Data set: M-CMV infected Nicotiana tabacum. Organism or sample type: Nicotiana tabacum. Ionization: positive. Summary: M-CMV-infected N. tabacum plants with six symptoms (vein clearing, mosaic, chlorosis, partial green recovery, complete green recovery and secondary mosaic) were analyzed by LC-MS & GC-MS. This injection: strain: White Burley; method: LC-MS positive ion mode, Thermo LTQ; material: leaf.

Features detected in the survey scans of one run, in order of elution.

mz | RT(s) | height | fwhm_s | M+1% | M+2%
218.1 | 239 | 5.0e4 | 3 | - | -
463.4 | 239 | 3.0e4 | 14 | - | -
219.2 | 239 | 2.6e4 | 2 | - | -
360.2 | 239 | 1.4e4 | 3 | - | -
187.0 | 239 | 3.5e4 | 42 | - | -
213.1 | 239 | 3.4e4 | 6 | - | -
214.1 | 239 | 2.1e4 | 3 | - | -
497.2 | 239 | 1.7e4 | 3 | - | -
387.3 | 239 | 1.5e4 | 4 | - | -
303.2 | 240 | 7.5e4 | 2 | - | -
603.0 | 240 | 6.7e4 | 2 | - | -
604.2 | 240 | 5.8e4 | 2 | 31 | -
527.6 | 240 | 4.2e4 | 2 | 46 | -
602.4 | 240 | 1.8e4 | 4 | - | -
758.5 | 240 | 1.6e4 | 3 | - | -
484.3 | 240 | 1.6e4 | 6 | - | -
404.2 | 240 | 1.4e4 | 2 | - | -
603.8 | 240 | 4.4e4 | 2 | - | -
262.2 | 240 | 2.6e4 | 3 | - | -
401.3 | 240 | 1.9e4 | 3 | - | -
82.4 | 240 | 1.9e4 | 4 | - | -
495.6 | 240 | 1.9e4 | 3 | - | -
402.3 | 240 | 1.5e4 | 2 | - | -
323.3 | 240 | 2.7e4 | 3 | - | -
105.0 | 240 | 2.5e4 | 13 | - | -
619.5 | 240 | 1.5e4 | 3 | - | -
290.0 | 241 | 2.6e4 | 4 | - | -
431.0 | 241 | 2.5e4 | 3 | - | -
399.3 | 241 | 2.1e4 | 2 | - | -
523.5 | 241 | 1.9e4 | 5 | - | -
367.3 | 241 | 1.8e4 | 5 | - | -
285.2 | 241 | 1.6e4 | 4 | - | -
615.3 | 241 | 1.6e4 | 2 | - | -
453.5 | 241 | 1.6e4 | 3 | - | -
501.2 | 241 | 1.4e4 | 2 | - | -
839.8 | 241 | 6.4e4 | 2 | 52 | 20
511.5 | 241 | 2.6e4 | 2 | - | -
366.3 | 241 | 2.2e4 | 2 | - | -
289.1 | 241 | 2.0e4 | 5 | - | -
839.1 | 241 | 1.9e4 | 2 | - | -
421.2 | 241 | 1.8e4 | 3 | - | -
620.6 | 241 | 1.4e4 | 3 | - | -
225.1 | 242 | 6.8e4 | 2 | - | -
346.2 | 242 | 4.9e4 | 2 | - | -
282.1 | 242 | 4.0e4 | 2 | - | -
226.3 | 242 | 3.1e4 | 3 | - | -
247.2 | 242 | 2.9e4 | 3 | - | -
313.3 | 242 | 2.3e4 | 2 | - | -
308.1 | 242 | 5.2e4 | 2 | - | -
413.4 | 242 | 2.2e4 | 7 | - | -
471.4 | 242 | 1.9e4 | 3 | - | -
468.8 | 242 | 1.7e4 | 5 | - | -
147.1 | 243 | 2.5e4 | 11 | - | -
475.5 | 243 | 2.4e4 | 3 | - | -
469.4 | 243 | 2.0e4 | 3 | - | -
454.4 | 243 | 1.6e4 | 7 | - | -
458.5 | 243 | 1.5e4 | 4 | - | -
481.4 | 243 | 4.6e4 | 3 | 45 | -
459.3 | 243 | 4.2e4 | 2 | - | -
476.2 | 243 | 2.6e4 | 4 | - | -
441.3 | 243 | 2.0e4 | 9 | - | -
503.3 | 243 | 1.7e4 | 3 | - | -
456.2 | 243 | 1.4e4 | 4 | - | -
251.3 | 243 | 2.4e4 | 2 | - | -
533.6 | 243 | 2.2e4 | 7 | 54 | -
621.3 | 243 | 1.6e4 | 2 | - | -
879.0 | 243 | 1.4e4 | 3 | - | -
431.6 | 243 | 1.4e4 | 3 | - | -
844.9 | 244 | 3.9e4 | 2 | - | -
839.5 | 244 | 2.5e4 | 2 | - | -
523.5 | 244 | 2.5e4 | 2 | - | -
524.5 | 244 | 2.1e4 | 2 | - | -
838.6 | 244 | 1.8e4 | 3 | - | -
314.3 | 244 | 1.7e4 | 6 | - | -
806.5 | 244 | 1.7e4 | 4 | 75 | -
522.7 | 244 | 1.5e4 | 4 | - | -
611.1 | 244 | 1.4e4 | 3 | - | -
292.3 | 244 | 4.2e4 | 4 | - | -
500.1 | 244 | 2.2e4 | 4 | - | -
340.3 | 244 | 1.9e4 | 4 | - | -
805.4 | 244 | 1.8e4 | 4 | - | -
502.5 | 244 | 1.6e4 | 6 | - | -
291.3 | 244 | 1.5e4 | 4 | - | -
192.1 | 245 | 4.0e4 | 3 | - | -
499.7 | 245 | 2.3e4 | 9 | 45 | -
539.3 | 245 | 2.1e4 | 4 | - | -
307.5 | 245 | 1.6e4 | 3 | - | -
368.3 | 245 | 1.5e4 | 6 | - | -
392.2 | 245 | 4.7e4 | 3 | - | -
242.1 | 245 | 2.6e4 | 5 | - | -
466.4 | 245 | 2.1e4 | 5 | - | -
397.4 | 245 | 2.0e4 | 3 | 38 | -
313.3 | 245 | 2.0e4 | 4 | - | -
288.3 | 245 | 1.9e4 | 3 | - | -
540.5 | 245 | 1.5e4 | 7 | - | -
282.3 | 246 | 1.6e4 | 2 | - | -
518.2 | 246 | 1.6e4 | 6 | - | -
462.1 | 246 | 1.5e4 | 6 | - | -
555.7 | 246 | 1.5e4 | 3 | - | -
679.3 | 246 | 1.4e4 | 7 | - | -
